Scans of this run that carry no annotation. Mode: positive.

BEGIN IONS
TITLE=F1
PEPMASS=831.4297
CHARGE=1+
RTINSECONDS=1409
57.909 5
93.992 5
198.965 6
227.850 5
270.986 51
273.180 22
288.996 12
321.179 33
329.027 70
369.041 5
555.220 100
589.881 6
603.219 80
831.425 13
END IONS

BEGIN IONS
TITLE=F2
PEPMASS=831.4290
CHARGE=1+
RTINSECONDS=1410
55.063 5
140.068 5
228.974 5
270.985 49
273.178 19
288.996 16
321.180 24
322.148 5
329.027 60
443.224 6
555.220 100
595.030 6
603.218 66
831.432 5
END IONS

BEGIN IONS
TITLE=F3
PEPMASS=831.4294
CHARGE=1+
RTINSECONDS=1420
76.953 4
192.927 4
257.976 4
270.986 63
273.180 19
288.995 12
291.004 4
321.180 31
329.027 68
376.356 4
555.219 100
603.221 60
645.143 5
831.422 9
END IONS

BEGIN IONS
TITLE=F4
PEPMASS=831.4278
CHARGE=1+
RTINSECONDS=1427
136.167 4
148.949 4
198.964 6
230.993 4
270.986 67
273.179 23
288.996 14
321.181 29
329.027 78
364.275 4
453.280 4
555.220 100
603.220 76
831.427 12
END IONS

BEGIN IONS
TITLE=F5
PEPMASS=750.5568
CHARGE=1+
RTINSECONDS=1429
57.070 4
71.085 14
85.101 12
102.018 6
165.979 4
248.867 6
327.077 96
340.837 4
453.218 100
507.833 4
575.342 4
579.358 44
587.161 4
705.496 9
END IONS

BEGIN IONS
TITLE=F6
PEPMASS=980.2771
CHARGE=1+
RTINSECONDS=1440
91.057 29
149.044 25
167.055 61
225.043 36
227.022 14
239.094 56
283.030 11
285.010 24
299.061 100
303.020 13
344.977 27
355.068 12
359.028 73
418.994 11
END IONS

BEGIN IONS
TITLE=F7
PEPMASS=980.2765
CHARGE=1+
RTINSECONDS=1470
91.057 24
149.045 28
167.055 51
221.083 11
225.042 47
239.094 61
281.050 10
285.009 15
299.061 100
344.976 18
355.067 11
359.029 69
398.236 8
418.994 12
END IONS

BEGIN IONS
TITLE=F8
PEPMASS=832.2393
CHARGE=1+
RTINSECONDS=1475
91.057 32
149.044 17
167.055 53
221.084 15
225.042 30
239.094 70
268.979 18
285.009 42
299.061 100
303.020 21
344.975 26
355.069 36
359.028 44
418.995 15
END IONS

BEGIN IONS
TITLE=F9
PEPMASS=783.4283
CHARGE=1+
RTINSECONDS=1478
270.985 22
273.179 17
288.996 6
329.027 29
453.278 3
555.220 100
783.425 7
END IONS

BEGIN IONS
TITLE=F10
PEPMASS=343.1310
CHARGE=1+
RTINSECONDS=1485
63.887 1
88.860 1
91.057 2
102.088 1
187.798 2
194.923 1
205.074 1
282.064 1
343.135 100
END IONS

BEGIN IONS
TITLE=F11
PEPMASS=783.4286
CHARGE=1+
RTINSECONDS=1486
270.986 34
273.180 25
274.183 4
288.996 7
329.027 36
453.281 4
555.220 100
556.223 24
557.220 4
783.429 7
END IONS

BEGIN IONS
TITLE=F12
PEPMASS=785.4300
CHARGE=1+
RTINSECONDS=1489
270.986 23
271.990 10
272.982 15
273.180 23
274.182 8
288.995 5
329.027 22
330.030 13
331.025 22
453.280 4
555.220 17
556.224 49
557.222 100
785.430 15
END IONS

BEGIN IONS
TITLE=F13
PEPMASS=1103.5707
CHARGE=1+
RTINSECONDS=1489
270.986 17
273.180 13
329.028 19
343.131 6
555.220 100
783.429 19
END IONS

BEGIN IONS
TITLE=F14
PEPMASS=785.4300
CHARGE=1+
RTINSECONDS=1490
270.985 24
271.988 10
272.982 16
273.180 21
274.183 12
275.185 4
290.993 4
329.028 18
330.031 11
331.025 17
555.220 19
556.223 43
557.221 100
785.433 14
END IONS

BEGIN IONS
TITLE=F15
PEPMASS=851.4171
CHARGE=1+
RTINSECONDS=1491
270.986 19
273.180 17
329.027 17
453.281 3
555.220 100
783.428 18
END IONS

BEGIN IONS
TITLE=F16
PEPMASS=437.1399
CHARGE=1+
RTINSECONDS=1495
191.037 18
193.016 22
218.061 40
219.068 81
231.069 32
232.076 100
233.083 47
246.091 36
273.115 17
274.123 19
311.025 24
409.118 17
414.124 21
432.135 41
END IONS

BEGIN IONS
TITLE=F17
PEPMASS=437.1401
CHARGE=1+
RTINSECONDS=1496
191.036 16
193.016 21
218.060 40
219.068 96
231.068 39
232.076 100
233.083 44
246.091 32
273.115 19
274.123 20
311.024 25
409.119 22
414.125 17
432.135 37
END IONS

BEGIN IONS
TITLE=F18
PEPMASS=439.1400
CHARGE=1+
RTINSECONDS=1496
193.032 17
195.011 22
220.056 42
221.063 94
233.062 35
234.070 100
235.078 38
237.059 16
248.086 29
276.117 17
301.020 17
313.021 34
411.114 20
434.130 41
END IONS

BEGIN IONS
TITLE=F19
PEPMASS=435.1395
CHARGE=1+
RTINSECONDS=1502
91.054 4
191.014 3
209.026 5
267.083 3
269.099 5
351.070 8
367.065 11
369.080 26
387.093 9
389.107 33
407.118 100
412.123 26
430.133 17
END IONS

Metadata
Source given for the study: environmental samples
Mass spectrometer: Q Exactive
Preparation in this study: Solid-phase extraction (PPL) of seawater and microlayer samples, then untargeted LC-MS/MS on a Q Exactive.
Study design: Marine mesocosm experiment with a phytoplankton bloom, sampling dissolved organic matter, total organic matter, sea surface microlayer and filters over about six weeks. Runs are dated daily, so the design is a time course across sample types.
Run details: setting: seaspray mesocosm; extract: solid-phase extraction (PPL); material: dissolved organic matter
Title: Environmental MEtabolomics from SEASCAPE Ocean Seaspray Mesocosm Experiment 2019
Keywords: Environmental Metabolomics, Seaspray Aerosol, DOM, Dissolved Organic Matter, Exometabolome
